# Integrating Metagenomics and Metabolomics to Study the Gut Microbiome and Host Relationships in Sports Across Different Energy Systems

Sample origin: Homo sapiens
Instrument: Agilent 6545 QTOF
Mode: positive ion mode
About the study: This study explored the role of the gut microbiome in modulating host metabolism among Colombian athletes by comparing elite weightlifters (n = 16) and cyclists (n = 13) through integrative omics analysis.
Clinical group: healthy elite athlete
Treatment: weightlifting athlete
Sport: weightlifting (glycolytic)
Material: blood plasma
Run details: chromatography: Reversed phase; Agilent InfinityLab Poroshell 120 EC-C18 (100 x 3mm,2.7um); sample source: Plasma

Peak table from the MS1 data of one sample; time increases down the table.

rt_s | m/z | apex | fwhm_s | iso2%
731 | 398.364 | 3.7e3 | 5 | -
731 | 530.324 | 2.8e3 | 4 | -
731 | 135.117 | 1.7e3 | 14 | -
732 | 299.162 | 5.7e3 | 5 | -
732 | 105.034 | 5.3e3 | 11 | -
732 | 421.233 | 5.2e3 | 4 | -
732 | 365.136 | 2.7e3 | 10 | -
732 | 230.249 | 1.2e3 | 10 | -
733 | 163.076 | 6.0e3 | 10 | -
733 | 445.294 | 4.0e3 | 5 | -
733 | 199.073 | 1.4e3 | 8 | -
733 | 165.055 | 1.4e3 | 10 | -
733 | 128.951 | 1.3e3 | 54 | -
733 | 96.938 | 1.2e3 | 16 | -
733 | 105.044 | 1.2e3 | 8 | -
733 | 292.229 | 1.4e3 | 5 | -
734 | 594.353 | 3.9e3 | 5 | -
734 | 416.374 | 3.5e3 | 4 | -
734 | 568.428 | 1.3e3 | 40 | -
735 | 532.338 | 4.8e3 | 5 | -
735 | 225.184 | 1.7e3 | 6 | -
735 | 298.365 | 1.4e3 | 5 | -
735 | 67.998 | 1.3e3 | 29 | -
737 | 452.374 | 6.8e3 | 5 | -
737 | 359.373 | 1.2e3 | 5 | -
738 | 358.369 | 2.7e3 | 6 | -
738 | 414.359 | 1.8e3 | 5 | -
738 | 123.117 | 1.5e3 | 18 | -
739 | 271.264 | 2.4e3 | 44 | -
739 | 385.378 | 2.4e3 | 5 | -
739 | 466.329 | 1.6e3 | 5 | -
739 | 219.175 | 1.3e3 | 15 | -
740 | 309.327 | 4.5e3 | 5 | -
740 | 324.328 | 1.4e3 | 7 | -
741 | 395.277 | 1.8e3 | 5 | -
741 | 468.309 | 1.7e3 | 5 | -
742 | 111.044 | 5.8e3 | 6 | -
742 | 281.173 | 4.5e3 | 5 | -
742 | 369.384 | 4.4e3 | 7 | -
742 | 129.055 | 2.6e3 | 4 | -
742 | 440.410 | 2.6e3 | 5 | -
742 | 323.165 | 2.5e3 | 5 | -
742 | 55.055 | 1.8e3 | 9 | -
742 | 249.185 | 1.6e3 | 10 | -
743 | 101.060 | 8.1e3 | 5 | -
743 | 83.050 | 3.2e3 | 4 | -
743 | 544.385 | 2.6e3 | 7 | -
743 | 465.172 | 1.7e3 | 18 | -
743 | 585.374 | 1.3e3 | 52 | -
744 | 360.363 | 3.5e3 | 8 | -
744 | 522.877 | 2.1e3 | 8 | -
744 | 513.862 | 1.4e3 | 5 | -
744 | 371.162 | 1.4e3 | 22 | -
744 | 369.352 | 1.2e3 | 32 | -
745 | 104.107 | 8.2e3 | 6 | -
745 | 530.359 | 7.1e3 | 6 | -
745 | 577.171 | 4.0e3 | 5 | -
745 | 509.424 | 3.7e3 | 6 | -
745 | 796.616 | 1.6e3 | 47 | -
745 | 607.295 | 1.4e3 | 5 | -
745 | 780.606 | 1.2e3 | 7 | -
746 | 500.361 | 5.1e3 | 5 | -
746 | 281.052 | 3.3e3 | 6 | -
746 | 492.348 | 2.8e3 | 4 | -
746 | 512.384 | 2.3e3 | 5 | -
746 | 491.847 | 2.2e3 | 5 | -
746 | 787.660 | 1.7e3 | 38 | -
746 | 609.275 | 1.7e3 | 5 | -
746 | 599.245 | 1.4e3 | 4 | -
746 | 677.262 | 1.3e3 | 4 | -
746 | 392.315 | 1.2e3 | 11 | -
747 | 223.064 | 6.2e3 | 4 | -
747 | 570.354 | 6.0e3 | 5 | -
747 | 371.102 | 3.1e3 | 4 | -
747 | 259.112 | 2.6e3 | 5 | -
747 | 549.415 | 2.5e3 | 6 | -
747 | 807.573 | 2.5e3 | 28 | -
748 | 478.348 | 5.2e3 | 10 | -
748 | 469.836 | 3.3e3 | 4 | -
748 | 281.248 | 1.6e3 | 25 | -
748 | 572.452 | 1.3e3 | 4 | -
749 | 456.335 | 3.4e3 | 6 | -
749 | 880.479 | 1.4e3 | 30 | -
750 | 447.822 | 3.0e3 | 7 | -
750 | 109.102 | 1.9e3 | 9 | -
750 | 894.636 | 1.5e3 | 7 | -
750 | 140.069 | 1.4e3 | 10 | -
751 | 850.611 | 4.1e3 | 5 | -
751 | 417.296 | 1.8e3 | 3 | -
751 | 548.334 | 1.7e3 | 9 | -
752 | 425.809 | 3.4e3 | 7 | -
752 | 273.186 | 2.7e3 | 4 | -
752 | 161.096 | 2.7e3 | 5 | -
752 | 434.323 | 1.6e3 | 5 | -
752 | 340.209 | 1.3e3 | 6 | -
752 | 263.237 | 1.2e3 | 43 | -
753 | 149.045 | 7.9e3 | 5 | -
753 | 297.083 | 5.7e3 | 5 | -
753 | 207.032 | 5.5e3 | 4 | -
753 | 411.094 | 4.5e3 | 4 | -
753 | 324.363 | 3.9e3 | 9 | -
753 | 209.012 | 3.2e3 | 4 | -
753 | 226.044 | 2.8e3 | 4 | -
753 | 327.197 | 2.6e3 | 5 | -
753 | 282.052 | 2.6e3 | 6 | -
753 | 149.059 | 2.5e3 | 11 | -
753 | 412.095 | 2.1e3 | 4 | -
753 | 279.232 | 2.1e3 | 10 | -
753 | 283.050 | 2.0e3 | 4 | -
753 | 117.935 | 1.5e3 | 50 | -
753 | 132.102 | 1.4e3 | 8 | -
753 | 165.055 | 1.3e3 | 32 | -
754 | 421.224 | 3.0e3 | 7 | -
754 | 341.267 | 2.9e3 | 4 | -
754 | 443.205 | 2.8e3 | 6 | -
754 | 459.179 | 2.3e3 | 6 | -
754 | 102.955 | 1.8e3 | 46 | -
755 | 319.285 | 2.9e3 | 9 | -
755 | 239.201 | 1.7e3 | 8 | -
757 | 93.034 | 8.0e3 | 6 | -
757 | 590.383 | 7.5e3 | 4 | -
757 | 360.363 | 6.2e3 | 6 | -
757 | 399.178 | 3.2e3 | 4 | -
757 | 68.998 | 3.1e3 | 5 | -
757 | 157.013 | 2.9e3 | 5 | -
757 | 744.554 | 1.9e3 | 8 | -
757 | 785.709 | 1.7e3 | 8 | -
757 | 150.061 | 1.3e3 | 6 | -
757 | 89.940 | 1.3e3 | 52 | -
758 | 757.623 | 7.8e3 | 5 | -
758 | 729.592 | 7.6e3 | 5 | -
758 | 772.586 | 7.5e3 | 6 | -
758 | 770.604 | 7.5e3 | 5 | -
758 | 792.592 | 7.5e3 | 5 | -
758 | 834.600 | 7.3e3 | 5 | -
758 | 796.616 | 7.3e3 | 5 | 17
758 | 191.143 | 6.1e3 | 5 | -
758 | 306.091 | 6.0e3 | 4 | -
758 | 811.669 | 5.7e3 | 5 | -
758 | 813.683 | 5.6e3 | 4 | -
758 | 496.375 | 5.4e3 | 7 | -
758 | 687.545 | 5.0e3 | 5 | -
758 | 706.539 | 4.9e3 | 5 | -
758 | 291.068 | 4.4e3 | 4 | -
758 | 790.575 | 3.8e3 | 5 | -
758 | 719.572 | 3.8e3 | 4 | -
758 | 731.604 | 3.7e3 | 4 | -
758 | 718.582 | 3.6e3 | 6 | -
758 | 772.617 | 3.3e3 | 6 | -
758 | 836.615 | 3.2e3 | 5 | -
758 | 701.561 | 3.2e3 | 5 | -
758 | 770.570 | 3.1e3 | 3 | -
758 | 732.607 | 2.8e3 | 5 | -
758 | 797.591 | 2.4e3 | 5 | -
758 | 818.606 | 2.2e3 | 10 | 77
758 | 715.576 | 2.1e3 | 7 | -
758 | 346.009 | 2.1e3 | 35 | -
758 | 717.592 | 2.0e3 | 6 | -
758 | 720.586 | 2.0e3 | 5 | -
758 | 112.100 | 1.7e3 | 25 | -
758 | 799.670 | 1.7e3 | 7 | -
758 | 165.091 | 1.6e3 | 7 | -
758 | 122.054 | 1.6e3 | 35 | -
758 | 754.539 | 1.5e3 | 9 | -
758 | 838.631 | 1.5e3 | 6 | -
758 | 725.559 | 1.4e3 | 8 | -
759 | 506.361 | 5.4e3 | 5 | -
759 | 689.559 | 3.1e3 | 5 | -
759 | 780.596 | 3.0e3 | 10 | -
759 | 315.196 | 2.5e3 | 6 | -
759 | 788.668 | 2.2e3 | 6 | -
759 | 746.572 | 2.2e3 | 8 | 28
759 | 675.541 | 1.8e3 | 6 | -
759 | 115.964 | 1.5e3 | 13 | -
759 | 788.559 | 1.4e3 | 7 | -
759 | 279.093 | 1.4e3 | 48 | -
759 | 133.101 | 1.2e3 | 19 | -
760 | 395.278 | 4.0e3 | 4 | -
760 | 355.285 | 3.1e3 | 4 | -
760 | 302.020 | 3.1e3 | 38 | -
760 | 416.372 | 2.4e3 | 6 | -
760 | 568.389 | 1.4e3 | 7 | -
761 | 301.217 | 4.0e3 | 4 | -
761 | 546.373 | 2.3e3 | 9 | -
761 | 540.428 | 2.3e3 | 6 | -
761 | 209.154 | 1.8e3 | 10 | -
761 | 372.348 | 1.7e3 | 6 | -
761 | 272.260 | 1.4e3 | 19 | -
761 | 883.498 | 1.2e3 | 40 | -
762 | 613.452 | 1.3e3 | 6 | -
763 | 524.863 | 2.3e3 | 8 | -
763 | 546.452 | 1.6e3 | 4 | -
764 | 536.372 | 6.3e3 | 9 | -
764 | 569.427 | 2.6e3 | 9 | -
766 | 502.348 | 5.4e3 | 6 | -
766 | 525.400 | 3.2e3 | 5 | -
766 | 493.836 | 2.4e3 | 12 | -
766 | 74.938 | 1.4e3 | 24 | -
766 | 87.937 | 1.4e3 | 22 | -
766 | 885.497 | 1.3e3 | 23 | -
